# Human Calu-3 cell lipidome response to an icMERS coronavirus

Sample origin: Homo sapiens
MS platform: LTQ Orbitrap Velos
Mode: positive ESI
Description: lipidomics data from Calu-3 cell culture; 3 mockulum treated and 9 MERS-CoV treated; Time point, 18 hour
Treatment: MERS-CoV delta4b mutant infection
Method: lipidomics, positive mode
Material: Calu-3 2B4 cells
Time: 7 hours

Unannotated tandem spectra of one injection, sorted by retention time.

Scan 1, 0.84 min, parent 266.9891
Peak m/z, Rel. Int.
249.2189, 100
185.1025, 31
248.2346, 28
211.1713, 25
231.2059, 24
209.1506, 23
203.1686, 15
232.2783, 13
193.0658, 13
233.9783, 12
123.0048, 11
223.0139, 11
197.2354, 11
109.1317, 11
221.2523, 9
133.1041, 9
208.2224, 9
165.1682, 9
225.1310, 8
117.1307, 8
210.0850, 6
135.0830, 6
178.1344, 6
250.2547, 5
81.0537, 5
110.9791, 5
195.0359, 4
166.9670, 4

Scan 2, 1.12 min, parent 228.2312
Peak m/z, Rel. Int.
210.1306, 100
211.1711, 66
192.1684, 38
175.2122, 37
193.1431, 36
168.8465, 34
88.0462, 20
186.8744, 15
112.9735, 14
195.9396, 12
154.1130, 11
165.0151, 11
171.0197, 11
101.9530, 9
116.1439, 9
127.9639, 8
55.9948, 5
100.0049, 4
95.9859, 4
135.0144, 4
170.1066, 4

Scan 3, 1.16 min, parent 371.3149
Peak m/z, Rel. Int.
259.2729, 100
355.0789, 88
129.0236, 37
354.0867, 33
241.1629, 31
147.0120, 30
353.1655, 30
327.1187, 29
311.1355, 19
313.3419, 18
350.9615, 15
286.9405, 14
329.1326, 13
312.1291, 10
362.9036, 10
326.1796, 9
345.0024, 9
111.1122, 9
271.1387, 9
283.3148, 8
228.8822, 8
133.1174, 7
328.1495, 6
346.2307, 6
297.2205, 5
356.0531, 5
128.0807, 5
138.9845, 5

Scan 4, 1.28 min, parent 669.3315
Peak m/z, Rel. Int.
652.4092, 100
295.3463, 95
647.7809, 93
651.3530, 48
605.8786, 40
637.5833, 29
626.1354, 25
633.2462, 24
340.0479, 22
359.1889, 18
638.4506, 17
633.9384, 17
432.8803, 16
595.0912, 16
609.1044, 16
583.9985, 15
607.0916, 14
604.8959, 13
649.8550, 13
609.7670, 12
511.9730, 12
391.9093, 11
270.2937, 10
384.9880, 9
202.9273, 9
639.9048, 9
528.8678, 8
513.3036, 7

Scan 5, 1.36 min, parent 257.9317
Peak m/z, Rel. Int.
241.2240, 100
239.2927, 65
240.1034, 58
216.9902, 42
223.2047, 33
197.1120, 32
198.0265, 29
214.2468, 22
221.1456, 17
156.8997, 15
182.1736, 15
145.1160, 14
212.2064, 13
123.0183, 13
138.0136, 13
199.9135, 12
243.1985, 11
189.8620, 9
174.1609, 8
99.0737, 7
147.0683, 6
226.2253, 5
163.2019, 5
214.9527, 4

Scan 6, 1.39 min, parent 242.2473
Peak m/z, Rel. Int.
224.1495, 100
225.0392, 87
183.0574, 45
197.9669, 41
197.1706, 31
196.0565, 17
200.7765, 15
169.0989, 14
195.0068, 12
181.8897, 11
215.8996, 11
83.0910, 11
215.2310, 9
168.1671, 8
218.7989, 7
211.2477, 7
108.0811, 7
165.0787, 6
135.9623, 6
189.1447, 4
163.0537, 4
198.8820, 4
87.9395, 3

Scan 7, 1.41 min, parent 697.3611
Peak m/z, Rel. Int.
680.3333, 100
679.3235, 84
323.3547, 82
340.1700, 36
667.5308, 32
612.6497, 25
652.9116, 23
615.1270, 20
505.3274, 19
634.8042, 17
653.5359, 16
666.7557, 12
611.7439, 11
649.3988, 10
278.9890, 10
591.8021, 10
636.9654, 10
675.7444, 10
582.1048, 10
677.8915, 9
475.3057, 8
599.0869, 8
384.2337, 7
291.2512, 6
654.2143, 6
577.0261, 6
669.8541, 4

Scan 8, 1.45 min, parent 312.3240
Peak m/z, Rel. Int.
294.1670, 100
295.1770, 82
253.2809, 40
277.2221, 37
268.9324, 26
271.1357, 26
267.9124, 22
141.0679, 21
290.9253, 21
249.9478, 15
112.0951, 14
83.1174, 14
239.8978, 14
84.0531, 12
233.0393, 10
272.1938, 10
252.0083, 10
230.9287, 9
152.0516, 9
128.8845, 8
235.2728, 8
270.1866, 7
236.2976, 7
232.0892, 7
143.0303, 6
234.0123, 6
179.0894, 6
97.0405, 6

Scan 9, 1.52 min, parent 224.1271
Peak m/z, Rel. Int.
206.1449, 100
165.1385, 43
207.2111, 40
125.0396, 28
162.1587, 17
167.1290, 16
137.0634, 15
182.0160, 15
184.0151, 14
164.1090, 12
58.0072, 11
189.0387, 10
180.9937, 9
163.1833, 9
123.9748, 8
196.0597, 6
98.0876, 5

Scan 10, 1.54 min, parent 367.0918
Peak m/z, Rel. Int.
309.0382, 100
340.1843, 37
282.0087, 12
323.0694, 10
175.1302, 10
265.2338, 8
307.2033, 8
324.1550, 7
325.3687, 7
128.8526, 7
284.9921, 6
309.9987, 5
326.1866, 5
266.9795, 4
173.0622, 3
330.6678, 3
245.2142, 3
291.0371, 3
163.1649, 3
109.0812, 3
310.8537, 3
189.1741, 2
348.8213, 2
284.2963, 2
254.2896, 2
259.2875, 2
153.1180, 2
306.0159, 2

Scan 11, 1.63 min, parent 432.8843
Peak m/z, Rel. Int.
415.1884, 100
320.9840, 78
323.0328, 46
275.1087, 17
416.4329, 14
397.1710, 14
360.9935, 13
388.9671, 11
319.0660, 10
353.1822, 10
344.0613, 9
132.9413, 8
373.0086, 7
269.0603, 6
99.0436, 6
210.9967, 6
347.7620, 6
208.9451, 5
345.1529, 5
424.3514, 5
323.9798, 5
145.0905, 5
387.0371, 5
126.9965, 4
107.9807, 4
104.9708, 4
307.3393, 4
293.2223, 4

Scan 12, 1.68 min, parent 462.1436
Peak m/z, Rel. Int.
445.0221, 100
402.0973, 10
377.0184, 6
445.6639, 6
417.8892, 5
420.7983, 5
431.7130, 5
141.1253, 5
422.9544, 4
402.9829, 4
290.2383, 3
303.2102, 3
436.0095, 3
427.1319, 3
443.3132, 3
386.8693, 2
436.8881, 2
418.9799, 2
378.0473, 2
289.2994, 2
355.2166, 2
365.1646, 2
403.8028, 2
234.2706, 2
380.9458, 2
404.9590, 2
400.1176, 2
283.2130, 2

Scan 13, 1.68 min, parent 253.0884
Peak m/z, Rel. Int.
235.1117, 100
207.2451, 16
197.1742, 14
217.2493, 14
195.0022, 13
211.2266, 10
193.0827, 10
174.9226, 8
225.1454, 6
153.0238, 5
129.0617, 5
137.0681, 5
236.1732, 4
165.1066, 3
199.0037, 3
123.0151, 3
196.0444, 3
81.0746, 3
179.1634, 2
147.1001, 2
125.1082, 2
167.1973, 2
103.0909, 2
189.1074, 2
149.0127, 1
127.0039, 1
132.9923, 1
178.2242, 1

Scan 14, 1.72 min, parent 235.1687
Peak m/z, Rel. Int.
217.1300, 100
193.0736, 16
178.9927, 13
194.0259, 12
147.1187, 10
189.1694, 10
218.0524, 9
190.9609, 8
136.8795, 6
175.0430, 6
176.0537, 6
162.0200, 6
151.0928, 5
161.1497, 5
99.1102, 5
109.0470, 5
138.0856, 4
149.0165, 4
159.1576, 4
173.1578, 3
110.9879, 3
207.2083, 2
176.9764, 2
106.0457, 2
165.1229, 2
97.1075, 1
155.1532, 1
121.0616, 1

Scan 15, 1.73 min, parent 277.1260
Peak m/z, Rel. Int.
203.0135, 100
259.1725, 78
241.1842, 32
236.9086, 21
205.2123, 17
232.8676, 15
231.1249, 13
260.2641, 12
234.0972, 11
217.8412, 9
107.0176, 8
235.9293, 8
157.0208, 7
263.0280, 7
145.0098, 7
151.0872, 6
265.1676, 6
217.1871, 6
179.0863, 6
235.0184, 6
203.9300, 5
153.0255, 5
221.1755, 4
196.0004, 4
216.2168, 3
165.1323, 2
137.0278, 2

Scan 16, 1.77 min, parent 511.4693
Peak m/z, Rel. Int.
311.1577, 100
329.2901, 27
494.0896, 15
129.0079, 11
503.0373, 10
325.3032, 9
309.6889, 8
467.0988, 8
492.8849, 8
494.9153, 7
448.9231, 6
426.9501, 6
450.9597, 6
255.1719, 6
127.1157, 5
353.0510, 5
293.2609, 5
475.0773, 4
440.6660, 4
452.2853, 3
467.9727, 3
438.8423, 3
421.1101, 3
446.0568, 3
336.2640, 3
426.0154, 2
376.2458, 2
110.9809, 2

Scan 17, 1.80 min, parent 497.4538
Peak m/z, Rel. Int.
479.1792, 100
453.1281, 96
435.0807, 50
297.3567, 49
439.1269, 41
378.9429, 38
436.7563, 36
400.1905, 34
437.9833, 33
267.2375, 33
479.9731, 30
446.8378, 30
440.4463, 28
433.8218, 27
325.3099, 27
456.8716, 26
480.9208, 26
366.0179, 25
411.9937, 23
358.1198, 23
454.8316, 19
455.8350, 18
421.4827, 18
128.9824, 17
339.8646, 16
183.2223, 16
365.1186, 16
367.9745, 15

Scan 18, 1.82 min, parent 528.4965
Peak m/z, Rel. Int.
510.8115, 100
443.9102, 78
512.2838, 34
485.0574, 29
483.9523, 26
511.6723, 22
430.8619, 21
442.8751, 18
519.3555, 17
388.3300, 17
422.2582, 15
297.2773, 15
279.1757, 14
467.8451, 14
469.0261, 13
498.7683, 12
501.8949, 11
492.0332, 11
447.2289, 10
450.6689, 10
479.9662, 10
440.1906, 10
229.1068, 10
455.4612, 8
483.1873, 8
385.4337, 6
203.0436, 5
383.8169, 5

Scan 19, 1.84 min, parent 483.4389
Peak m/z, Rel. Int.
438.7852, 100
466.2297, 94
464.8543, 86
400.9252, 73
422.8599, 64
439.8360, 56
440.9370, 42
398.9876, 39
351.1150, 37
420.8624, 31
409.3020, 30
411.1997, 27
324.9482, 25
467.0443, 23
456.8849, 22
438.1582, 22
279.2860, 20
297.2436, 19
380.8697, 18
420.0620, 17
382.8708, 17
169.0165, 17
449.3839, 16
387.9175, 15
197.2173, 15
219.2260, 15
101.1046, 15
363.3808, 15

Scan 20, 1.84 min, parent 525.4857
Peak m/z, Rel. Int.
508.1056, 100
440.7088, 84
506.9461, 53
482.3611, 42
452.8398, 38
480.8980, 38
466.1198, 37
214.1066, 31
463.9508, 28
151.0010, 24
430.7470, 18
464.8555, 16
405.2170, 16
321.1370, 16
467.8477, 15
403.3133, 13
436.2605, 13
443.0361, 13
329.1861, 12
484.8315, 12
352.2157, 12
469.2591, 12
343.2173, 12
437.1819, 12
366.3968, 12
502.9506, 12
462.8910, 12
509.1981, 11

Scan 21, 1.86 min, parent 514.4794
Peak m/z, Rel. Int.
497.1353, 100
428.8645, 51
471.0134, 44
492.8937, 22
495.9543, 20
457.0974, 17
327.3799, 14
498.3471, 14
452.1435, 14
441.1704, 12
410.2695, 12
417.2451, 11
367.0422, 11
432.9653, 11
416.0605, 11
238.1648, 10
469.7180, 9
466.2125, 9
321.3014, 8
358.9801, 8
488.8719, 8
360.3270, 8
402.0679, 8
454.9226, 8
455.9832, 7
147.0048, 7
488.0506, 7
411.8445, 7

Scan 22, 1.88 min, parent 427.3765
Peak m/z, Rel. Int.
269.1163, 100
408.7813, 32
185.1004, 22
287.1356, 18
315.3445, 16
129.0001, 11
409.6573, 9
110.9424, 9
387.2991, 6
328.6711, 6
366.8899, 5
282.9155, 5
297.2254, 4
344.8403, 4
367.7245, 4
339.4048, 4
203.1480, 3
411.0133, 3
181.0749, 3
350.9021, 3
388.9516, 3
358.0174, 3
195.1027, 2
418.1642, 2
356.2745, 2
410.3187, 2
325.0987, 2
284.8450, 2

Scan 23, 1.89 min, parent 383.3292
Peak m/z, Rel. Int.
365.1939, 100
327.1177, 63
340.9200, 55
247.2554, 43
324.0082, 38
366.0369, 31
323.0393, 26
325.0500, 23
338.9373, 23
301.1031, 22
353.7855, 21
351.2765, 19
340.0946, 16
175.2074, 16
348.0589, 16
291.3282, 16
352.2263, 16
109.0219, 15
338.2068, 14
284.9059, 12
347.2126, 11
94.9200, 11
220.0246, 11
135.1229, 10
306.9592, 10
161.0929, 10
277.2015, 10
320.9434, 9

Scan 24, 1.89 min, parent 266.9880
Peak m/z, Rel. Int.
249.2532, 100
231.2467, 34
208.9724, 16
207.2238, 15
183.1276, 14
225.1735, 13
129.0299, 13
223.2575, 13
123.1003, 13
226.0327, 12
204.9184, 10
221.1262, 10
163.9283, 9
149.1065, 8
165.1669, 8
155.0406, 7
141.0414, 6
211.1993, 6
193.0260, 6
169.1317, 6
143.1182, 5
185.1463, 5
250.0561, 4
113.9348, 3
139.1482, 3
115.1578, 3
230.1920, 3
238.2454, 3

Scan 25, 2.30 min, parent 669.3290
Peak m/z, Rel. Int.
608.4222, 100
625.1856, 88
642.5588, 77
583.6963, 72
586.9722, 67
651.1963, 66
652.2656, 61
660.9855, 49
389.2397, 39
582.1451, 33
643.7480, 32
339.9424, 32
529.6719, 31
527.6310, 29
334.3028, 27
496.8755, 27
125.0086, 21
452.9306, 21
584.7079, 20
428.0208, 20
293.7646, 18
401.3140, 18
418.0883, 17
595.2312, 16
626.1614, 15
464.3082, 14
512.8781, 14
632.8254, 14

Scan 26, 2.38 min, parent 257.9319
Peak m/z, Rel. Int.
217.0234, 100
241.1171, 54
156.2044, 36
142.0698, 30
198.2484, 29
205.0209, 28
228.1881, 24
216.2240, 23
230.1948, 22
240.1764, 22
243.2178, 20
170.1208, 17
169.0219, 17
234.8758, 13
76.0914, 8
199.1117, 5

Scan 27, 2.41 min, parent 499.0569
Peak m/z, Rel. Int.
480.9232, 100
438.9633, 38
413.9597, 30
482.1404, 24
366.0789, 23
472.9685, 17
490.1724, 16
397.4265, 15
462.9227, 14
265.1944, 13
340.1881, 11
437.0496, 10
456.0380, 9
425.3033, 9
284.9578, 9
298.2849, 8
417.1678, 8
353.1838, 8
422.8092, 7
461.1633, 7
473.9502, 7
441.9782, 7
401.0910, 6
497.3737, 6
421.3568, 6
415.3999, 5
128.8448, 5
454.9615, 4

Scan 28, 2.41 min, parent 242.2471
Peak m/z, Rel. Int.
225.1403, 100
224.1979, 85
197.9446, 59
201.1064, 25
198.9724, 18
216.0360, 18
207.1299, 15
215.0079, 15
162.8551, 14
97.0961, 11
200.1940, 11
156.8968, 9
116.0800, 8
214.2528, 7
206.1618, 7
151.0050, 7
88.0750, 7
149.1631, 6
196.0518, 5
127.0741, 5
185.1192, 5
125.1021, 4
140.1447, 4
129.0923, 4
189.0593, 3

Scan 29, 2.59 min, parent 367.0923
Peak m/z, Rel. Int.
309.0392, 100
348.8043, 19
340.1711, 19
307.1328, 14
322.8896, 8
343.9532, 7
361.0381, 7
269.1382, 7
304.0565, 7
297.3143, 6
319.7732, 6
117.0956, 5
305.1632, 4
171.0373, 4
165.2066, 3
131.0918, 3
227.1409, 3
193.2112, 3
280.2023, 2
181.0632, 2
286.9352, 2
221.2110, 2
323.7913, 2
306.3737, 2
301.3216, 2
291.3211, 2
283.2173, 2
337.3838, 2

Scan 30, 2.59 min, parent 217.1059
Peak m/z, Rel. Int.
199.0712, 100
173.1515, 87
155.0369, 80
175.9991, 54
175.1055, 19
129.1266, 14
158.0578, 13
189.0684, 10
157.1185, 5
200.0804, 4
173.8709, 3
133.0775, 2
98.0648, 2
144.1486, 2
171.1818, 2
143.0718, 2
123.1523, 2
83.1160, 1
117.0083, 1

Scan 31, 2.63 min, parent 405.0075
Peak m/z, Rel. Int.
97.0278, 100
164.9199, 55
306.8505, 36
284.8694, 20
358.0224, 8
357.0263, 6
334.3583, 4
391.8786, 4
92.0277, 4
91.9041, 4
301.0001, 4

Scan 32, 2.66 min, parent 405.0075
Peak m/z, Rel. Int.
307.0116, 100
274.9442, 95
292.9955, 36
97.0211, 32
387.2656, 17
284.9503, 16
361.2327, 11
386.6644, 10
289.0495, 9
227.0156, 7
344.9391, 7
325.0802, 6
177.0723, 6
396.7918, 6
360.2476, 5
257.2853, 5
395.9483, 5
328.9913, 4
330.1234, 4
362.1453, 3
382.8791, 3
233.2430, 3
221.1351, 3
365.9381, 3
340.1629, 3
209.0423, 3
369.3794, 3
265.8518, 3

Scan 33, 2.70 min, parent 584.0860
Peak m/z, Rel. Int.
567.3558, 100
576.1276, 49
455.0558, 30
575.2823, 27
562.0947, 26
566.1422, 23
573.5496, 20
521.1855, 18
477.9321, 16
412.4011, 15
365.1680, 14
486.1288, 14
508.7648, 14
548.7985, 14
525.5638, 14
480.3578, 13
549.4032, 13
390.1009, 12
555.5555, 12
557.8264, 12
426.3046, 10
526.3469, 10
519.1684, 10
379.3618, 10
523.4858, 10
540.1315, 8
347.3858, 8
320.9732, 7

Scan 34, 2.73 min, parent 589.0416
Peak m/z, Rel. Int.
427.0075, 100
571.5920, 48
580.9972, 19
572.4465, 18
531.1199, 9
577.8069, 7
570.6288, 7
551.1118, 6
491.1714, 4
449.1502, 4
438.2261, 4
468.7368, 4
442.3443, 4
563.4365, 4
326.6678, 4
529.5029, 3
569.0419, 3
425.1304, 3
561.1827, 3
482.8711, 3
495.0157, 3
371.2516, 3
177.1137, 2
355.2072, 2
428.3912, 2
562.6085, 2
553.3706, 2
251.0420, 2

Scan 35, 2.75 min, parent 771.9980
Peak m/z, Rel. Int.
674.1138, 100
754.5091, 88
727.6036, 40
755.3681, 36
737.5090, 33
753.7045, 24
742.1196, 24
713.4020, 22
758.7314, 21
760.5404, 20
732.5673, 19
725.5395, 19
295.2098, 18
506.4794, 18
505.4128, 16
689.3944, 14
726.5406, 14
568.8703, 14
708.3294, 14
669.6099, 13
699.4329, 13
593.9435, 13
724.4443, 13
678.9012, 12
451.7184, 12
686.1065, 12
221.2614, 12
687.9694, 12

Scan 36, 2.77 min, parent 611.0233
Peak m/z, Rel. Int.
594.1761, 100
356.0770, 91
593.2224, 73
355.0782, 59
449.0318, 48
566.4113, 40
602.2152, 31
369.0480, 29
565.3373, 24
602.9320, 22
598.4129, 15
580.5399, 12
599.6888, 11
551.3206, 8
267.0358, 8
567.4778, 8
577.7040, 8
564.5489, 8
559.8257, 7
513.3331, 7
371.0801, 7
549.6590, 6
579.1547, 6
439.0329, 6
493.1261, 6
454.3224, 6
462.0202, 6
195.0784, 6

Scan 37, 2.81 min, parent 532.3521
Peak m/z, Rel. Int.
375.1709, 100
431.2329, 90
487.2958, 35
532.3537, 6
319.1079, 4

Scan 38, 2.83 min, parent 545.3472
Peak m/z, Rel. Int.
527.3839, 100
528.3619, 34
536.8224, 32
510.4381, 12
500.6534, 11
526.3068, 10
509.6922, 8
380.1598, 7
483.1871, 7
502.2747, 6
489.3112, 6
499.3356, 6
519.2682, 5
487.5390, 5
439.4577, 5
479.7733, 5
192.0916, 4
534.3873, 4
464.3227, 4
522.7917, 4
385.3849, 4
481.9720, 4
187.1079, 4
473.0159, 4
395.3672, 4
501.4289, 4
453.3247, 3
447.3438, 3

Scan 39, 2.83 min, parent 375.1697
Peak m/z, Rel. Int.
319.1084, 100
375.1711, 62
263.0461, 47

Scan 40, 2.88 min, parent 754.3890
Peak m/z, Rel. Int.
268.0581, 100
737.4918, 34
719.4148, 13
736.5419, 12
745.3055, 3
740.9605, 2
738.1736, 2
656.7344, 2
721.1843, 2
686.2867, 1
731.0997, 1
727.7194, 1
742.3600, 1
692.8550, 1
392.4180, 1
694.6311, 1

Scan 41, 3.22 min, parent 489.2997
Peak m/z, Rel. Int.
433.2815, 100
432.3400, 31
377.2233, 12
376.2266, 7
480.9716, 6
471.3172, 4
431.4673, 3
472.3135, 2
375.1973, 1

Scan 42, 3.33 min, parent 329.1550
Peak m/z, Rel. Int.
255.0644, 100
197.0133, 34
195.0197, 31
136.9429, 26
182.9771, 19
181.0739, 18
123.0110, 16
246.9781, 13
253.0135, 6
269.1202, 5
137.9875, 4
239.0648, 4
237.0775, 4
311.2037, 3
124.9372, 3
152.0396, 3
94.9459, 3
165.0207, 2
250.9941, 2
211.0484, 2
139.0568, 2
297.2092, 2
136.0719, 1
241.1662, 1

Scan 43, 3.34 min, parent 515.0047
Peak m/z, Rel. Int.
186.9947, 100
268.9975, 46
104.9917, 30

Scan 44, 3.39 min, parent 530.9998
Peak m/z, Rel. Int.
513.3378, 100
511.9807, 41
495.4780, 36
502.1362, 36
448.9477, 36
133.0198, 35
522.1093, 34
487.3009, 33
425.4329, 31
499.2461, 28
471.2046, 25
506.9860, 25
176.9558, 23
443.0996, 20
485.2299, 20
446.0536, 20
411.2973, 20
522.7413, 19
414.2780, 18
491.8503, 17
453.9538, 16
469.7491, 16
297.3480, 16
239.1322, 15
232.0325, 13
371.3212, 12
379.3176, 12
442.2051, 11

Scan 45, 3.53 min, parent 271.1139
Peak m/z, Rel. Int.
253.1936, 100
197.0602, 52
254.2062, 29
225.1196, 23
239.2534, 20
235.2777, 20
137.0284, 16
102.0607, 11
148.9815, 10
125.1061, 9
167.9674, 8
223.1754, 8
213.0110, 7
122.9756, 7
257.2021, 6
227.0081, 5
198.1069, 5
171.1920, 5
199.1037, 5
69.0014, 4
211.2708, 4
187.0819, 4
215.2545, 3
141.1867, 3
99.1139, 3
94.9793, 2
244.1826, 2
156.1515, 2

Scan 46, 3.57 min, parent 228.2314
Peak m/z, Rel. Int.
211.1612, 100
210.1325, 73
193.1897, 53
102.0606, 29
168.2018, 22
183.9229, 21
168.9949, 20
200.0992, 14
130.0418, 13
186.9640, 12
172.1466, 11
136.0941, 9
98.9770, 8
155.1099, 7
164.8645, 5
86.0634, 3

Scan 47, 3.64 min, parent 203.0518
Peak m/z, Rel. Int.
203.0519, 100
150.0403, 3
161.0964, 2
103.1316, 2
128.9525, 2
154.8725, 2
201.2485, 2
185.0387, 1

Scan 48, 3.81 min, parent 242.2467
Peak m/z, Rel. Int.
242.2468, 100
224.1259, 2
225.1446, 1
220.9932, 1
160.9444, 1
108.9836, 1
158.8695, 1

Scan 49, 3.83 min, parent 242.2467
Peak m/z, Rel. Int.
225.1012, 100
224.1404, 89
210.2161, 16
134.1575, 16
196.1983, 15
197.0708, 14
184.0921, 13
180.1505, 13
182.2016, 11
140.1784, 10
207.1273, 10
199.1090, 8
138.1306, 8
198.0931, 8
135.0956, 7
206.1037, 7
136.0641, 7
225.9940, 7
169.1325, 7
123.0583, 6
111.9859, 6
183.1570, 6
89.0317, 6
222.1933, 6
127.1180, 5
211.1228, 5
185.1036, 5
165.1921, 5

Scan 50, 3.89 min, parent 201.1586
Peak m/z, Rel. Int.
74.0110, 100
138.0237, 67
156.0622, 47
171.0464, 45
168.0650, 29
183.0445, 23
184.0631, 16
123.0322, 14
102.0520, 12
173.1400, 12
58.0603, 9
153.0729, 8
145.0104, 6
112.0889, 4
111.0232, 4
100.0548, 3
128.0026, 3
181.9484, 2
165.1337, 1
138.9766, 1
99.1110, 1
159.9767, 1
157.1605, 1
143.0405, 1
82.0881, 1

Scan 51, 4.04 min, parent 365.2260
Peak m/z, Rel. Int.
174.0735, 100
347.2347, 52
348.2194, 24
185.0533, 14
302.1432, 13
365.2314, 13
252.1953, 13
357.0099, 13
305.0436, 11
343.1802, 11
165.1218, 10
210.0616, 10
307.1682, 9
265.1475, 8
309.2876, 8
329.1202, 7
337.2941, 7
308.2392, 7
232.2754, 7
321.4007, 6
318.2281, 6
277.2222, 6
208.1714, 6
192.1103, 6
278.2709, 5
326.0171, 5
263.2984, 5
176.9930, 5
